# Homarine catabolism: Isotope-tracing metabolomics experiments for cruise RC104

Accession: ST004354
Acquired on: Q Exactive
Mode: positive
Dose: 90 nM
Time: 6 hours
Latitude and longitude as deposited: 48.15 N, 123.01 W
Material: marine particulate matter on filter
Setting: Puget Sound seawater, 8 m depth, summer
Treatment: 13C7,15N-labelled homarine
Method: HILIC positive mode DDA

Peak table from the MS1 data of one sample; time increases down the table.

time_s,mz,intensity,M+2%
773,223.056,1.3e4,-
773,213.018,7.1e3,-
773,229.199,6.2e3,-
774,199.041,3.8e4,-
774,133.063,8.0e3,-
774,270.011,7.3e3,-
774,179.054,7.2e3,-
774,179.162,7.0e3,-
776,95.050,3.7e4,-
777,219.022,1.5e4,-
777,390.939,1.2e4,-
777,138.027,8.9e3,-
778,238.067,1.1e4,-
778,388.181,9.0e3,-
780,358.201,6.9e3,-
780,434.186,6.5e3,-
781,198.009,2.3e4,-
781,172.958,9.4e3,-
781,83.056,9.4e3,-
781,164.054,7.1e3,-
781,164.034,6.5e3,-
781,305.956,6.2e3,-
781,74.093,6.2e3,-
783,303.959,1.4e4,-
784,76.076,1.1e4,-
784,512.895,7.4e3,-
784,99.092,6.3e3,-
784,139.007,6.1e3,-
784,230.084,6.1e3,-
786,277.139,3.1e4,-
786,126.041,2.3e4,-
786,396.394,1.2e4,-
786,212.938,1.2e4,-
786,142.004,6.8e3,-
786,237.954,6.4e3,-
787,170.012,1.3e4,-
787,115.060,7.0e3,-
789,436.342,8.0e3,-
789,271.008,7.8e3,-
789,90.526,7.6e3,-
789,115.557,7.3e3,-
790,239.021,3.7e4,-
790,240.998,3.3e4,-
790,267.976,2.5e4,-
790,198.012,1.0e4,-
790,98.985,1.0e4,-
790,523.896,6.4e3,-
790,179.064,6.2e3,-
792,199.006,3.9e4,-
792,239.985,1.8e4,-
792,214.107,1.7e4,-
792,389.905,1.2e4,-
792,125.020,9.1e3,-
792,319.936,6.7e3,-
792,170.027,6.6e3,-
793,190.956,1.3e4,-
793,139.028,8.6e3,-
793,201.001,7.2e3,-
793,215.145,6.5e3,-
795,196.975,1.3e4,-
795,84.081,6.6e3,-
795,83.086,6.5e3,-
796,137.980,1.5e4,-
796,324.217,6.6e3,-
797,275.171,3.8e4,-
797,95.050,3.6e4,-
797,226.021,1.1e4,-
797,225.984,8.1e3,-
799,104.037,7.5e3,-
799,346.916,6.1e3,-
800,230.248,6.8e3,-
800,139.050,6.4e3,-
800,101.079,6.2e3,-
801,238.988,2.2e4,-
801,347.167,1.5e4,-
801,256.975,1.2e4,-
801,224.987,8.7e3,-
801,319.161,7.4e3,-
801,252.144,6.5e3,-
801,75.094,6.5e3,-
801,181.163,6.4e3,-
803,199.041,4.6e4,-
803,230.084,7.5e3,-
803,241.961,6.4e3,-
804,141.014,1.8e4,-
804,283.954,1.4e4,-
804,414.980,7.3e3,-
807,95.050,3.8e4,-
807,273.253,1.3e4,-
807,99.988,8.1e3,-
807,99.532,7.7e3,-
807,73.040,7.1e3,-
809,223.986,2.3e4,-
809,268.977,7.5e3,-
809,201.001,7.3e3,-
809,187.144,6.5e3,-
810,94.546,5.1e4,-
810,261.155,4.9e4,-
810,140.067,8.5e3,-
811,179.997,1.9e4,-
811,412.947,1.1e4,-
811,305.145,6.9e3,-
811,128.071,6.3e3,-
813,238.951,6.3e3,-
814,163.033,4.2e4,-
814,522.202,1.3e4,-
814,153.051,7.9e3,-
814,142.123,6.5e3,-
814,141.006,6.3e3,-
816,345.941,1.0e4,-
816,324.217,6.6e3,-
816,323.934,6.6e3,-
817,345.915,1.5e4,-
817,84.045,6.4e3,-
819,233.980,2.1e4,-
819,184.037,8.5e3,-
819,109.076,8.1e3,-
819,81.521,7.0e3,-
819,187.126,6.6e3,-
819,197.128,6.4e3,-
819,347.913,6.3e3,-
819,238.926,6.2e3,-
820,182.031,4.4e4,-
820,229.950,1.3e4,-
820,123.032,1.2e4,-
820,384.402,1.0e4,-
821,346.950,1.7e4,-
821,453.974,9.1e3,-
821,358.201,8.5e3,-
821,83.056,8.2e3,-
821,74.093,6.8e3,-
821,320.109,6.8e3,-
821,234.077,6.5e3,-
821,75.094,6.4e3,-
821,263.910,6.3e3,-
821,128.107,6.1e3,-
823,95.049,3.5e4,-
823,123.049,1.7e4,-
824,219.989,3.4e4,-
824,144.927,1.6e4,-
824,121.973,1.3e4,-
824,206.934,1.2e4,-
824,144.065,6.8e3,-
824,181.994,6.7e3,-
824,245.935,6.5e3,-
826,83.066,9.3e3,-
826,140.017,8.8e3,-
826,319.936,8.2e3,-
826,268.893,7.4e3,-
826,165.030,6.8e3,-
827,143.011,4.8e4,-
827,300.965,1.1e4,-
827,289.958,1.1e4,-
827,236.893,8.9e3,-
827,143.066,6.3e3,-
828,222.024,1.2e4,-
828,106.053,8.7e3,-
828,144.052,8.5e3,-
828,450.907,8.1e3,-
828,285.200,6.3e3,-
830,198.009,2.7e4,-
830,222.952,1.4e4,-
830,222.917,8.2e3,-
831,327.943,1.1e4,-
831,164.034,7.7e3,-
831,181.163,6.7e3,-
831,243.207,6.7e3,-
833,260.151,2.8e4,-
833,165.064,2.2e4,-
833,201.039,1.5e4,-
833,236.953,1.3e4,-
833,361.919,7.7e3,-
833,117.066,7.6e3,-
833,165.012,7.4e3,-
833,149.013,7.3e3,-
833,98.080,6.7e3,-
833,179.162,6.1e3,-
834,171.959,5.7e4,-
834,261.946,3.6e4,-
834,247.960,3.1e4,-
834,334.089,1.7e4,-
834,244.934,1.7e4,-
834,307.956,1.0e4,-
834,208.169,7.4e3,-
834,83.086,6.6e3,-
836,284.988,3.2e4,-
836,236.897,1.4e4,-
836,255.962,1.3e4,-
836,261.143,1.0e4,-
836,117.102,8.4e3,-
836,241.961,6.2e3,-
837,212.986,4.3e4,-
837,202.921,3.0e4,-
837,62.982,2.4e4,-
837,496.917,1.1e4,-
837,221.987,1.0e4,-
837,136.946,9.4e3,-
837,209.052,8.9e3,-
837,368.957,8.7e3,-
837,302.925,7.9e3,-
